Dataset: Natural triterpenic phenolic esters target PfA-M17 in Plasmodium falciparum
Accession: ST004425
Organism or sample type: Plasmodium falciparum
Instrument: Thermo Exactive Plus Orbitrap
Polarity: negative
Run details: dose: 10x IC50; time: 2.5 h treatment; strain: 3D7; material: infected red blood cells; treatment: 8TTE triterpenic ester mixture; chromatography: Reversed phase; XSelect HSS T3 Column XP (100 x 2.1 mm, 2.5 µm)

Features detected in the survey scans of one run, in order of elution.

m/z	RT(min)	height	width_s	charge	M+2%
191.019	15.26	2.6e6	15	-	-
214.180	15.26	2.6e6	21	-	-
285.253	15.26	6.6e5	12	-	-
529.420	15.26	5.0e5	10	1	-
129.055	15.26	4.6e5	6	-	-
270.206	15.27	8.2e5	17	1	-
329.243	15.27	4.7e5	13	1	-
355.331	15.28	3.3e6	9	1	-
372.901	15.28	1.2e6	83	-	-
401.336	15.28	8.9e5	18	1	-
335.209	15.28	7.3e5	12	1	36
268.190	15.28	5.9e5	12	1	-
399.321	15.28	4.6e5	10	1	-
154.123	15.29	3.8e6	3	-	-
141.016	15.29	3.6e6	4	-	-
391.308	15.29	2.5e6	10	1	33
301.248	15.29	6.4e5	11	1	-
344.242	15.29	6.4e5	12	-	-
343.295	15.29	3.9e5	11	-	-
213.112	15.29	3.8e5	8	-	-
172.097	15.30	2.0e6	13	-	-
300.216	15.30	1.3e6	7	1	-
331.259	15.30	7.3e5	12	-	-
356.262	15.30	6.9e5	10	1	-
332.243	15.30	4.2e5	10	-	-
302.232	15.30	1.1e6	7	1	-
357.274	15.30	4.0e5	12	1	-
169.086	15.31	5.6e5	7	-	-
198.149	15.31	5.0e5	17	-	-
355.258	15.32	3.5e6	10	-	-
182.117	15.32	9.0e5	9	-	-
188.100	15.32	5.3e5	7	-	-
402.009	15.32	5.0e5	6	-	-
657.938	15.32	3.8e5	6	-	-
230.138	15.33	8.6e5	8	1	-
503.957	15.33	5.3e5	6	-	-
247.117	15.33	4.2e5	7	-	-
137.024	15.34	4.0e6	6	1	-
290.159	15.34	1.6e6	7	1	-
268.227	15.34	7.4e5	8	1	-
203.091	15.34	6.6e5	7	-	-
137.060	15.34	6.0e5	9	-	-
383.290	15.34	4.7e5	11	-	-
413.300	15.34	4.3e5	12	1	-
286.164	15.35	2.7e6	13	1	-
171.065	15.35	1.7e6	6	1	-
196.937	15.35	1.4e6	18	-	-
169.047	15.35	1.1e6	10	1	-
266.115	15.35	7.9e5	7	1	34
307.194	15.35	7.5e5	10	-	-
392.264	15.35	7.4e5	9	1	-
290.196	15.35	6.2e5	15	1	-
332.170	15.35	4.6e5	7	-	-
262.120	15.35	4.4e5	8	-	-
394.882	15.35	3.8e5	12	-	-
465.980	15.36	9.3e5	6	1	-
375.248	15.36	8.4e5	6	1	-
406.243	15.36	7.0e5	8	1	-
406.279	15.37	8.9e5	8	1	-
334.222	15.38	6.8e5	9	-	-
420.258	15.39	1.3e6	12	-	-
404.263	15.39	6.5e5	6	1	-
292.175	15.39	4.9e5	11	1	-
264.950	15.40	1.7e6	2	-	-
390.248	15.41	2.5e6	5	1	-
158.118	15.41	2.2e6	14	1	-
162.981	15.41	9.0e5	5	-	-
200.128	15.41	7.2e5	15	1	-
372.237	15.41	4.3e5	6	1	-
246.167	15.42	7.1e5	9	-	-
246.163	15.42	6.4e5	10	-	-
442.015	15.43	6.1e5	6	1	-
504.941	15.43	5.4e5	7	-	-
265.954	15.44	2.8e6	2	-	-
491.331	15.44	7.2e5	6	1	-
185.081	15.45	3.3e6	7	1	-
658.922	15.45	7.3e5	8	1	-
432.258	15.45	5.3e5	6	1	-
402.993	15.46	1.9e6	5	1	-
462.896	15.46	4.6e5	8	-	-
240.976	15.46	3.9e5	5	-	-
286.932	15.47	1.7e6	6	-	-
748.916	15.47	1.3e6	4	1	-
241.320	15.47	4.1e5	5	-	-
166.974	15.48	3.5e6	5	1	-
552.890	15.48	5.1e5	5	-	-
186.112	15.49	2.2e6	6	1	-
229.143	15.49	6.6e5	23	1	-
135.044	15.49	5.7e5	4	-	-
289.164	15.50	2.7e6	23	1	-
208.133	15.50	6.1e5	7	1	-
184.097	15.50	5.1e5	4	-	-
210.089	15.50	4.3e5	5	-	-
214.144	15.51	2.2e6	7	1	-
264.136	15.51	1.6e6	9	1	30
300.180	15.51	8.6e5	7	1	-
175.116	15.51	6.2e5	6	-	-
258.170	15.51	6.2e5	16	1	-
302.196	15.51	5.6e5	21	-	-
400.942	15.52	6.5e5	5	1	-
771.943	15.54	9.9e5	4	1	7
426.020	15.58	3.0e6	6	1	2
587.976	15.58	3.9e5	7	1	12
527.967	15.59	2.0e6	7	1	3
480.980	15.61	3.7e6	5	1	3
703.930	15.61	4.9e5	9	1	5
288.144	15.61	4.6e5	7	1	-
397.305	15.62	4.6e5	13	-	-
357.274	15.63	5.3e5	14	1	-
404.263	15.69	2.4e6	5	1	2
489.991	15.69	1.6e6	6	1	2
411.394	15.69	6.9e5	9	1	5
285.253	15.70	4.7e5	18	1	-
314.196	15.70	3.8e5	24	1	-
298.237	15.72	2.8e6	7	1	1
545.415	15.72	5.4e5	6	1	5
256.227	15.73	2.2e6	7	1	1
300.253	15.74	1.1e6	10	1	-
368.183	15.78	3.9e5	10	1	35
332.206	15.80	5.3e5	17	1	-
283.238	15.83	4.5e5	13	1	-
272.222	15.84	1.3e6	7	1	-
345.238	15.88	1.4e6	17	1	-
401.337	15.88	6.6e5	23	1	3
300.180	15.88	5.2e5	10	1	-
270.206	15.89	1.4e6	9	1	-
415.352	15.95	2.2e6	21	1	3
356.206	15.95	7.8e5	8	1	-
355.331	15.95	7.1e5	20	1	-
296.185	15.95	6.8e5	9	1	-
300.216	15.95	5.5e5	19	1	6
286.165	15.95	5.1e5	10	1	-
268.227	15.96	8.9e5	9	1	-
391.308	15.96	8.6e5	21	1	33
254.211	16.00	7.4e5	7	1	-
302.196	16.00	4.7e5	16	1	-
304.175	16.00	4.2e5	9	1	-
274.165	16.01	2.0e6	18	1	-
375.248	16.04	6.2e5	9	1	-
399.321	16.07	9.1e5	12	1	-
273.181	16.11	8.7e5	7	1	-
272.149	16.16	6.0e5	7	1	-
432.258	16.19	6.9e5	6	1	-
329.243	16.19	6.3e5	14	-	-
319.211	16.21	1.6e6	5	1	-
327.197	16.21	5.7e5	4	1	-
286.237	16.22	3.4e6	10	1	1
290.196	16.22	5.2e5	15	-	-
456.295	16.23	6.5e5	6	1	4
388.269	16.23	5.1e5	8	1	-
414.265	16.24	4.4e5	6	1	-
449.285	16.25	5.5e5	8	1	-
387.285	16.27	1.7e6	6	1	2
533.415	16.27	6.2e5	8	1	5
390.248	16.28	5.3e5	7	1	-
287.196	16.30	2.2e6	10	1	-
261.133	16.31	1.8e6	6	1	-
282.146	16.32	1.6e6	10	1	35
476.368	16.32	1.3e6	8	1	4
448.290	16.35	5.4e5	6	1	-
270.170	16.37	5.3e5	8	1	-
404.263	16.39	3.6e6	7	1	2
385.269	16.39	5.2e5	8	1	-
282.206	16.40	8.4e5	14	1	-
299.232	16.41	3.9e5	19	1	-
270.242	16.42	1.3e6	9	1	-
515.404	16.42	6.8e5	7	1	5
268.227	16.44	2.5e6	8	1	1
259.165	16.50	8.8e5	13	1	-
295.141	16.50	4.2e5	13	1	30
296.222	16.50	3.8e5	9	1	-
258.170	16.53	2.9e6	7	1	-
420.258	16.53	9.6e5	7	1	5
472.300	16.53	4.6e5	7	1	13
459.306	16.54	2.4e6	8	1	4
266.175	16.56	5.3e5	9	1	-
314.196	16.59	1.4e6	8	1	-
279.206	16.62	4.1e5	8	1	-
272.185	16.63	6.5e5	13	1	-
547.430	16.65	2.2e6	17	1	5
528.435	16.65	5.0e5	8	1	-
302.195	16.65	4.5e5	19	-	-
343.258	16.66	9.2e5	11	1	-
634.317	16.66	7.8e5	8	1	6
289.164	16.66	4.8e5	18	1	-
513.424	16.66	4.2e5	6	1	-
545.414	16.67	5.6e5	7	1	-
337.284	16.68	3.8e5	14	-	-
397.305	16.69	2.1e6	10	1	3
658.571	16.69	5.1e5	15	1	11
357.310	16.72	3.0e6	12	1	2
393.287	16.74	6.0e5	10	1	28
258.133	16.75	4.5e5	9	1	-
332.260	16.78	3.8e5	7	1	-
296.186	16.79	1.3e6	8	1	-
264.243	16.79	8.3e5	10	1	-
559.393	16.79	6.1e5	10	1	7
300.245	16.81	7.0e5	5	-	-
300.244	16.81	4.9e5	6	-	-
601.513	16.85	1.5e6	6	1	6
